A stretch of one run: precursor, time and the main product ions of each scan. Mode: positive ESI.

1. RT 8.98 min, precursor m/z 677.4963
peakList <- data.frame(mz = c(99.0813, 108.0864, 115.0757, 117.0910, 175.1327, 337.1056, 338.1069, 365.1362, 366.1405),
  intensity = c(456, 680, 475, 786, 547, 4968, 707, 10000, 1901))

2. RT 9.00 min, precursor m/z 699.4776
peakList <- data.frame(mz = c(115.0764, 117.0913, 157.1028, 175.1315, 215.1438, 331.2161, 371.2439, 384.3201, 389.2541, 401.2309, 447.2931, 505.3408, 506.3362, 563.3721, 621.4162, 679.4598, 696.4587, 699.4775),
  intensity = c(67, 148, 80, 123, 74, 68, 81, 94, 198, 67, 207, 110, 81, 85, 88, 122, 90, 10000))

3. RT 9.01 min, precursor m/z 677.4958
peakList <- data.frame(mz = c(87.0437, 108.0855, 115.0741, 117.0914, 175.1341, 337.1065, 338.1103, 365.1366, 366.1402),
  intensity = c(613, 714, 451, 793, 676, 4609, 754, 10000, 2137))

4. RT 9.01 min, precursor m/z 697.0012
peakList <- data.frame(mz = c(117.0894, 175.1337, 233.1754, 313.1956, 337.1026, 384.3328, 389.2494, 437.2152, 447.2919, 505.3387, 506.3490, 563.3903, 621.4234, 622.4130, 680.4621, 693.4578, 694.4589, 695.4680),
  intensity = c(3142, 3838, 2462, 1460, 2377, 2072, 4246, 1477, 4465, 5195, 2173, 3276, 2700, 1460, 1376, 10000, 7808, 4041))

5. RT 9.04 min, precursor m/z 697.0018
peakList <- data.frame(mz = c(355.2975, 384.2708, 384.3280, 385.3283, 389.2489, 401.3521, 402.3554, 447.3043, 505.3284, 563.3810, 621.4249, 665.5989, 666.5956, 679.4524, 693.4524, 694.4583, 695.4329, 695.4792),
  intensity = c(1130, 672, 10000, 859, 1447, 4807, 685, 588, 827, 963, 691, 5942, 807, 807, 2131, 1699, 756, 678))

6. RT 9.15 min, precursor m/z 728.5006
peakList <- data.frame(mz = c(117.0925, 175.1361, 186.1243, 261.1176, 338.1096, 447.2999, 505.3300, 563.3760, 621.4204, 679.4703, 724.9617, 725.4911, 725.6072, 725.8281, 726.1613, 726.5070, 726.8303, 728.4983),
  intensity = c(161, 102, 154, 79, 79, 234, 120, 153, 116, 127, 234, 342, 105, 600, 338, 218, 127, 10000))

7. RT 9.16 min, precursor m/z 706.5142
peakList <- data.frame(mz = c(87.0442, 108.0859, 115.0766, 117.0918, 137.1070, 157.1220, 166.1247, 175.1322, 233.1734, 337.1044, 365.1362, 366.1399, 384.3321, 385.3293, 702.9624, 703.4576, 703.5385, 704.5369),
  intensity = c(493, 1591, 963, 2169, 643, 836, 767, 2515, 724, 932, 10000, 1857, 782, 790, 612, 867, 647, 528))

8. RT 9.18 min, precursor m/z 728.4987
peakList <- data.frame(mz = c(117.0911, 157.1025, 175.1332, 186.1233, 233.1757, 331.2070, 389.2496, 447.2929, 505.3334, 563.3731, 621.4241, 679.4686, 725.4197, 725.4911, 725.8310, 726.1688, 726.4972, 728.4991),
  intensity = c(293, 90, 191, 76, 75, 72, 143, 255, 99, 162, 162, 138, 95, 349, 475, 202, 208, 10000))

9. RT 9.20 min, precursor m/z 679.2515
peakList <- data.frame(mz = c(337.1043, 338.1058, 365.1375, 366.1401, 381.3854, 645.6276),
  intensity = c(4312, 971, 10000, 2365, 802, 715))

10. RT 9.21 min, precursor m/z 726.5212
peakList <- data.frame(mz = c(115.0760, 117.0916, 157.1018, 175.1330, 331.2090, 337.1049, 389.2531, 447.2889, 505.3372, 506.3403, 563.3743, 564.3779, 621.4199, 622.4329, 667.3379, 679.4590, 723.4027, 724.3950),
  intensity = c(3937, 8396, 3393, 3237, 3100, 9165, 4909, 6926, 5204, 3033, 5296, 2761, 5361, 2580, 3350, 5248, 10000, 9504))

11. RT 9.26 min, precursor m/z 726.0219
peakList <- data.frame(mz = c(115.0724, 175.1316, 233.1735, 331.2116, 337.1034, 338.1069, 389.2583, 445.2844, 447.2898, 505.3395, 563.3730, 621.4240, 667.3269, 679.4790, 723.3973, 724.3748, 724.4761),
  intensity = c(2879, 3007, 2287, 2518, 5526, 2159, 5886, 2468, 4008, 5654, 3804, 3804, 2235, 2030, 10000, 2492, 2056))

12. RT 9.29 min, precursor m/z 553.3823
peakList <- data.frame(mz = c(550.6285, 551.6357, 553.3837),
  intensity = c(1942, 591, 10000))

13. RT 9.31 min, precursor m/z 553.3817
peakList <- data.frame(mz = c(550.6315, 551.6375, 553.3830),
  intensity = c(3042, 1340, 10000))

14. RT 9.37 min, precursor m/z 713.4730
peakList <- data.frame(mz = c(108.0880, 117.0904, 137.1076, 157.1227, 175.1333, 337.1052, 447.2947, 505.3277, 679.4649, 691.4767, 711.4324, 713.4737),
  intensity = c(808, 400, 440, 400, 497, 870, 457, 622, 462, 378, 1412, 10000))

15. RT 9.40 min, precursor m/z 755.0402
peakList <- data.frame(mz = c(99.0819, 115.0731, 117.0927, 157.1058, 175.1321, 186.1231, 233.1797, 331.2111, 337.1113, 389.2466, 445.2837, 447.2917, 505.3382, 563.3854, 564.3800, 621.4210, 679.4567, 737.4987),
  intensity = c(2932, 3303, 5796, 4734, 5591, 4041, 2379, 3350, 2056, 8037, 2356, 10000, 7251, 7251, 2125, 9077, 3579, 3396))

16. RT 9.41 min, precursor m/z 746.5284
peakList <- data.frame(mz = c(115.0745, 117.0912, 157.1233, 175.1322, 186.1243, 233.1746, 313.1982, 331.2110, 389.2509, 445.2789, 447.2921, 503.3187, 505.3345, 506.3426, 563.3773, 621.4207, 679.4610, 737.5045),
  intensity = c(4216, 8169, 2590, 4541, 3184, 2837, 3198, 2898, 10000, 2279, 9766, 2167, 7021, 2469, 6792, 5576, 6294, 3752))

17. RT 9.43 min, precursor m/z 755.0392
peakList <- data.frame(mz = c(115.0763, 117.0918, 157.1024, 157.1208, 175.1355, 186.1212, 233.1741, 313.1994, 331.2101, 337.1057, 389.2532, 447.2917, 505.3370, 563.3826, 621.4167, 622.4197, 679.4581, 737.5041),
  intensity = c(4248, 7949, 6704, 5166, 9888, 7178, 3735, 4138, 3882, 5093, 6191, 9561, 10000, 5459, 9854, 3699, 4907, 9268))

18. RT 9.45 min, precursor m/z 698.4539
peakList <- data.frame(mz = c(337.1127, 384.3266, 401.3591, 675.4459, 698.4523),
  intensity = c(544, 993, 555, 701, 10000))

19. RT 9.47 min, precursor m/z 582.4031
peakList <- data.frame(mz = c(558.0200, 579.3571, 582.4033),
  intensity = c(1515, 980, 10000))

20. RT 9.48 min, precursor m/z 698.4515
peakList <- data.frame(mz = c(337.1024, 365.1411, 384.3262, 401.3570, 649.4000, 675.4498, 675.9631, 698.4525),
  intensity = c(743, 532, 1597, 607, 675, 846, 955, 10000))

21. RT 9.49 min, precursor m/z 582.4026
peakList <- data.frame(mz = c(558.0197, 579.3455, 580.3583, 582.4026),
  intensity = c(1423, 569, 696, 10000))

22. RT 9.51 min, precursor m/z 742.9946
peakList <- data.frame(mz = c(115.0744, 117.0912, 175.1305, 233.1739, 387.2390, 389.2556, 445.2792, 447.2943, 505.3322, 561.3635, 563.3788, 621.4230, 679.4608, 719.4924, 720.0073, 737.4990, 741.4888, 742.9958),
  intensity = c(1160, 999, 548, 737, 1264, 1253, 640, 616, 769, 608, 1168, 741, 685, 709, 564, 862, 556, 10000))

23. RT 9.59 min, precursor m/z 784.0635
peakList <- data.frame(mz = c(115.0759, 117.0901, 157.1193, 175.1339, 186.1227, 215.1414, 233.1758, 313.1964, 337.1094, 389.2518, 447.2947, 505.3340, 563.3820, 564.3824, 621.4158, 622.4239, 679.4555, 737.4991),
  intensity = c(3455, 7622, 4653, 7949, 5347, 2966, 6362, 2847, 3660, 6909, 6685, 10000, 4492, 2603, 6201, 2277, 6484, 2908))

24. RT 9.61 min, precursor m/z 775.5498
peakList <- data.frame(mz = c(115.0763, 117.0913, 157.1206, 175.1326, 186.1237, 233.1747, 331.2089, 389.2515, 447.2932, 448.2999, 503.3206, 505.3350, 563.3778, 564.3833, 621.4196, 622.4227, 679.4650, 737.5051),
  intensity = c(3176, 7969, 2852, 5371, 3530, 3809, 3315, 9497, 10000, 2751, 3025, 7441, 7944, 2791, 6113, 2432, 5020, 3740))

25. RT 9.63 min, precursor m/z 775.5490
peakList <- data.frame(mz = c(115.0751, 117.0911, 157.1034, 175.1322, 186.1250, 233.1737, 313.1982, 387.2366, 389.2504, 445.2741, 447.2944, 503.3197, 505.3363, 506.3440, 563.3751, 621.4183, 679.4612, 737.5040),
  intensity = c(6631, 10000, 3682, 5981, 3174, 3188, 2800, 2964, 8652, 3035, 8379, 3650, 9009, 3035, 9155, 6709, 6982, 4761))

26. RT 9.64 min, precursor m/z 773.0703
peakList <- data.frame(mz = c(115.0755, 117.0913, 157.1209, 175.1335, 186.1236, 233.1741, 313.1992, 331.2114, 387.2368, 389.2502, 445.2796, 447.2922, 505.3366, 563.3743, 621.4196, 679.4626, 737.5073, 771.5157),
  intensity = c(5513, 6445, 3037, 5542, 3030, 2876, 3298, 3655, 2847, 6157, 2810, 10000, 7480, 6748, 5332, 5044, 4944, 7305))

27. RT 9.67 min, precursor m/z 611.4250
peakList <- data.frame(mz = c(423.3627, 424.3752, 609.3555, 611.4251),
  intensity = c(1033, 403, 227, 10000))

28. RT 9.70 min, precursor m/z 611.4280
peakList <- data.frame(mz = c(267.1560, 423.3588, 424.3590, 611.4254),
  intensity = c(275, 814, 300, 10000))

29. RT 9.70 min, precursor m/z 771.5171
peakList <- data.frame(mz = c(99.0804, 115.0772, 117.0911, 157.1084, 175.1319, 233.1781, 313.2010, 337.1081, 389.2458, 447.2943, 503.3156, 505.3360, 561.3585, 563.3738, 621.4164, 679.4576, 737.5010, 771.5178),
  intensity = c(434, 856, 574, 605, 1818, 605, 659, 562, 845, 1511, 442, 1232, 523, 674, 640, 744, 515, 10000))

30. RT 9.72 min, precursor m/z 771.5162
peakList <- data.frame(mz = c(115.0754, 117.0899, 157.1017, 175.1312, 313.1937, 337.0977, 389.2586, 445.2809, 446.2815, 447.2985, 505.3363, 563.3903, 621.4110, 679.4555, 737.5154, 771.5178),
  intensity = c(778, 860, 753, 961, 577, 961, 1111, 671, 508, 766, 1161, 753, 665, 1218, 552, 10000))

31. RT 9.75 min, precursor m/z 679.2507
peakList <- data.frame(mz = c(337.1066, 338.1055, 365.1360, 366.1394, 677.4128),
  intensity = c(4731, 454, 10000, 2058, 476))

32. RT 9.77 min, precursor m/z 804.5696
peakList <- data.frame(mz = c(99.0816, 115.0751, 117.0906, 157.1039, 175.1322, 186.1227, 233.1746, 313.2006, 331.2086, 389.2504, 447.2933, 505.3328, 506.3390, 563.3803, 621.4177, 679.4621, 737.5031, 795.5431),
  intensity = c(3447, 4380, 10000, 3635, 8140, 3530, 3274, 3196, 3308, 8208, 9121, 9116, 3601, 9624, 7744, 8491, 5869, 4436))

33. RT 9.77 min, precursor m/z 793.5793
peakList <- data.frame(mz = c(87.0449, 99.0817, 108.0858, 115.0742, 117.0913, 137.1052, 157.1230, 158.1249, 159.1376, 166.1271, 175.1332, 195.1491, 215.1592, 233.1749, 291.2158, 309.2266, 367.2715, 425.3110),
  intensity = c(1914, 1719, 5635, 5630, 9048, 4641, 5615, 898, 870, 2595, 10000, 870, 939, 4294, 1899, 2311, 1427, 1523))

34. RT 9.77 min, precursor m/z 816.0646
peakList <- data.frame(mz = c(99.0782, 117.0929, 157.1025, 157.1237, 175.1319, 233.1756, 337.1047, 389.2527, 447.2924, 505.3364, 506.3391, 563.3797, 621.4166, 679.4572, 737.5084, 795.5499, 814.5495, 816.0631),
  intensity = c(113, 103, 115, 101, 183, 143, 176, 114, 273, 152, 91, 181, 131, 226, 141, 106, 1115, 10000))

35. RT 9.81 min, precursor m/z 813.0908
peakList <- data.frame(mz = c(115.0753, 117.0913, 157.1036, 175.1303, 186.1233, 233.1770, 337.1049, 371.2426, 389.2572, 447.2950, 505.3369, 506.3379, 563.3796, 621.4154, 679.4646, 737.5036, 795.5435, 796.5523),
  intensity = c(4443, 3591, 7495, 4573, 3438, 4883, 8013, 4211, 5659, 6147, 9844, 3850, 8374, 6924, 10000, 5659, 2791, 3101))

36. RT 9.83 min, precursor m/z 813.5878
peakList <- data.frame(mz = c(99.0815, 115.0762, 117.0909, 157.1026, 157.1212, 186.1232, 313.1987, 337.1064, 338.1058, 389.2583, 447.2953, 505.3333, 563.3779, 621.4137, 622.4275, 679.4620, 737.5081, 795.5414),
  intensity = c(5317, 2937, 7461, 4048, 4392, 3545, 3015, 4497, 3042, 4919, 7114, 10000, 5952, 5659, 2937, 4602, 5898, 2964))

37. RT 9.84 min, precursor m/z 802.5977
peakList <- data.frame(mz = c(99.0813, 115.0744, 117.0916, 157.1037, 157.1210, 175.1326, 186.1243, 233.1741, 389.2508, 447.2951, 505.3387, 563.3767, 621.4196, 679.4610, 737.5068, 795.5436, 800.5355, 801.0347),
  intensity = c(2593, 3616, 5259, 3809, 2983, 5356, 2446, 4717, 6118, 10000, 6689, 5776, 4763, 4844, 4429, 3623, 8945, 7012))

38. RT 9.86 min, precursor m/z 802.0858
peakList <- data.frame(mz = c(99.0810, 115.0755, 117.0911, 175.1331, 186.1265, 233.1762, 387.2345, 389.2519, 445.2813, 447.2922, 505.3353, 561.3649, 563.3774, 621.4190, 679.4648, 737.5020, 795.5478, 800.5375),
  intensity = c(1882, 2449, 5708, 3069, 2778, 1925, 2534, 4568, 1688, 5562, 4866, 1748, 5034, 3630, 3943, 3015, 2454, 10000))

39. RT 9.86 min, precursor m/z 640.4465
peakList <- data.frame(mz = c(325.1951, 337.1054, 640.4457),
  intensity = c(397, 641, 10000))

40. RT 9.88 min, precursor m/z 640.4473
peakList <- data.frame(mz = c(325.1980, 337.0994, 640.4464),
  intensity = c(589, 447, 10000))

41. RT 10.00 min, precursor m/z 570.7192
peakList <- data.frame(mz = c(155.0766, 174.0724, 203.0919, 204.0875, 232.1104, 233.1101, 249.0541, 262.1347, 389.2477, 490.0121, 570.7177),
  intensity = c(388, 573, 308, 212, 430, 220, 244, 212, 204, 236, 10000))

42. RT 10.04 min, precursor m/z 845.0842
peakList <- data.frame(mz = c(115.0774, 117.0866, 157.1051, 177.1203, 186.1217, 337.1052, 389.2516, 447.2916, 505.3312, 506.3327, 563.3801, 621.4256, 679.4542, 737.5007, 738.5104, 795.5410, 843.5712, 845.0831),
  intensity = c(190, 203, 222, 147, 206, 188, 155, 258, 274, 139, 235, 169, 261, 133, 130, 128, 1232, 10000))

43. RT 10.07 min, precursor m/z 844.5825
peakList <- data.frame(mz = c(117.0893, 157.1177, 177.1187, 233.1712, 337.1014, 447.2758, 505.3359, 563.3752, 679.4613, 737.5019, 795.5229, 844.5826),
  intensity = c(384, 242, 219, 210, 210, 214, 299, 193, 181, 188, 252, 10000))

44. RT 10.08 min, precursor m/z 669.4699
peakList <- data.frame(mz = c(325.1979, 365.1400, 667.4050, 669.4648),
  intensity = c(649, 443, 1559, 10000))

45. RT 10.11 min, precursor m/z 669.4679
peakList <- data.frame(mz = c(325.1974, 365.1337, 366.1393, 667.3984, 669.4687),
  intensity = c(547, 654, 407, 1201, 10000))

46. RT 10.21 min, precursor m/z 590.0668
peakList <- data.frame(mz = c(174.0727, 175.0722, 183.0775, 203.0904, 232.1156, 233.1119, 247.0458, 249.0667, 251.0568, 290.1587, 365.1371, 438.2836, 447.2930, 505.3331, 506.3361, 539.2788, 559.0197, 590.0657),
  intensity = c(280, 159, 165, 129, 307, 124, 126, 121, 135, 135, 250, 136, 171, 191, 127, 135, 332, 10000))

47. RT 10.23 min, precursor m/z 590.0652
peakList <- data.frame(mz = c(117.0901, 155.0826, 174.0702, 175.0700, 203.0938, 209.0299, 232.1112, 249.0658, 307.1105, 365.1450, 389.2540, 423.1945, 447.2973, 481.2302, 505.3417, 559.0192, 590.0657),
  intensity = c(125, 119, 163, 166, 229, 150, 261, 172, 172, 144, 240, 114, 289, 147, 151, 261, 10000))

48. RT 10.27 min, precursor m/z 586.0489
peakList <- data.frame(mz = c(117.0901, 155.0756, 174.0716, 203.0933, 232.1141, 380.2443, 389.2491, 409.2690, 438.2900, 438.7932, 447.2943, 448.2965, 467.3048, 475.9914, 496.3280, 558.0173, 559.0231, 586.0489),
  intensity = c(1780, 1865, 1855, 1685, 1969, 2759, 3103, 4121, 2654, 1798, 2732, 1693, 2474, 1741, 1713, 10000, 1808, 3721))

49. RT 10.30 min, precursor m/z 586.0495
peakList <- data.frame(mz = c(117.0908, 174.0710, 175.1314, 203.0924, 232.1125, 233.1714, 380.2474, 389.2483, 409.2698, 409.7677, 438.2859, 447.2959, 455.9865, 467.3080, 505.3410, 558.0209, 559.0272, 586.0480),
  intensity = c(1450, 1808, 1124, 1532, 1175, 1236, 1787, 2534, 1665, 1420, 2400, 3208, 1236, 2156, 1593, 10000, 1144, 5791))

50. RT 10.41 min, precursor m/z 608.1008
peakList <- data.frame(mz = c(174.0728, 175.1309, 203.0916, 204.0869, 232.1130, 247.0461, 249.0665, 251.0602, 380.2401, 389.2534, 409.2723, 438.7868, 447.2906, 467.3068, 497.3257, 505.3316, 563.3755, 597.3121),
  intensity = c(4656, 4138, 6035, 3447, 10000, 3552, 3137, 3311, 3208, 5620, 3896, 5654, 7070, 3689, 3242, 7275, 4138, 3484))

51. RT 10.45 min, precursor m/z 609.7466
peakList <- data.frame(mz = c(99.0808, 117.0905, 155.0783, 175.1319, 232.1166, 249.0605, 251.0582, 331.2058, 380.2420, 389.2533, 409.2625, 447.2919, 467.8075, 496.3181, 505.3335, 563.3774, 564.3735, 609.7474),
  intensity = c(109, 99, 156, 97, 107, 135, 95, 91, 140, 214, 103, 307, 92, 140, 127, 135, 92, 10000))

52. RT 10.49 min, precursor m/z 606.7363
peakList <- data.frame(mz = c(117.0909, 174.0715, 175.0737, 175.1360, 203.0918, 232.1088, 261.1354, 380.2494, 438.2941, 439.2940, 447.2894, 467.3130, 467.8130, 468.3117, 505.3351, 525.3523, 563.3693, 603.4178),
  intensity = c(3726, 7334, 3999, 4548, 10000, 4587, 3569, 3999, 3254, 4158, 8979, 8354, 4941, 3059, 5962, 4119, 5449, 3098))

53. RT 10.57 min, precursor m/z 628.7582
peakList <- data.frame(mz = c(174.0742, 175.1357, 204.0869, 209.0322, 262.1313, 286.8862, 387.2302, 389.2486, 438.7912, 445.2749, 447.2897, 496.3276, 563.3705, 621.4266, 625.0295, 626.0438, 628.7593),
  intensity = c(327, 343, 238, 269, 201, 413, 225, 410, 421, 207, 379, 220, 277, 248, 199, 296, 10000))

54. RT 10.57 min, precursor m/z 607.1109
peakList <- data.frame(mz = c(99.0817, 115.0760, 117.0921, 157.1250, 174.0732, 175.1334, 505.3299, 563.3725),
  intensity = c(3733, 4170, 10000, 2576, 1877, 4519, 1681, 2118))

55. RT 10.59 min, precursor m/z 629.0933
peakList <- data.frame(mz = c(117.0918, 157.1066, 174.0738, 175.0690, 233.1746, 249.0636, 331.2048, 380.2502, 389.2540, 409.2662, 438.2825, 447.3010, 467.8124, 505.3299, 563.3788, 621.4177, 626.0421, 629.0938),
  intensity = c(269, 237, 177, 170, 158, 173, 180, 291, 284, 155, 546, 173, 182, 266, 269, 378, 264, 10000))

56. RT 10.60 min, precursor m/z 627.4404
peakList <- data.frame(mz = c(409.2654, 542.0078, 624.0347, 624.3799, 625.0336),
  intensity = c(421, 970, 10000, 428, 1545))

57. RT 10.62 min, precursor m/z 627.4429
peakList <- data.frame(mz = c(155.0795, 174.0730, 380.2435, 389.2502, 438.2874, 447.2913, 496.3243, 542.0107, 621.4222, 623.0321, 624.0349, 625.0378),
  intensity = c(425, 459, 409, 552, 461, 537, 457, 1041, 567, 573, 10000, 1584))

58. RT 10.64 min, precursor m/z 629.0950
peakList <- data.frame(mz = c(117.0907, 175.0701, 203.0941, 232.1146, 313.1947, 371.2409, 389.2580, 409.2686, 438.2918, 447.2888, 496.3309, 496.8278, 505.3347, 525.3561, 563.3769, 621.4244, 622.4221, 629.0945),
  intensity = c(175, 155, 177, 170, 118, 103, 177, 121, 189, 255, 192, 135, 209, 141, 227, 236, 118, 10000))

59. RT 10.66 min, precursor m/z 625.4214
peakList <- data.frame(mz = c(540.0065, 558.0172, 622.0295, 623.0327),
  intensity = c(1079, 415, 10000, 2452))

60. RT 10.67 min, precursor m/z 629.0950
peakList <- data.frame(mz = c(117.0921, 174.0705, 232.1125, 307.1065, 313.2006, 371.2449, 380.2494, 389.2520, 409.2696, 409.7760, 438.2879, 447.2934, 467.3077, 496.8359, 505.3306, 563.3819, 621.4210, 629.0950),
  intensity = c(184, 145, 153, 159, 191, 159, 256, 292, 213, 182, 259, 345, 205, 152, 234, 318, 327, 10000))

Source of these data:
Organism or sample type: Homo sapiens
Instrument: maXis
Preparation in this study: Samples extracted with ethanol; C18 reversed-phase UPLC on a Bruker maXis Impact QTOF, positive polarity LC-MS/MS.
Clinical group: healthy late preterm infant
Method: C18 RP-UPLC maXis Impact positive mode
Material: skin swab
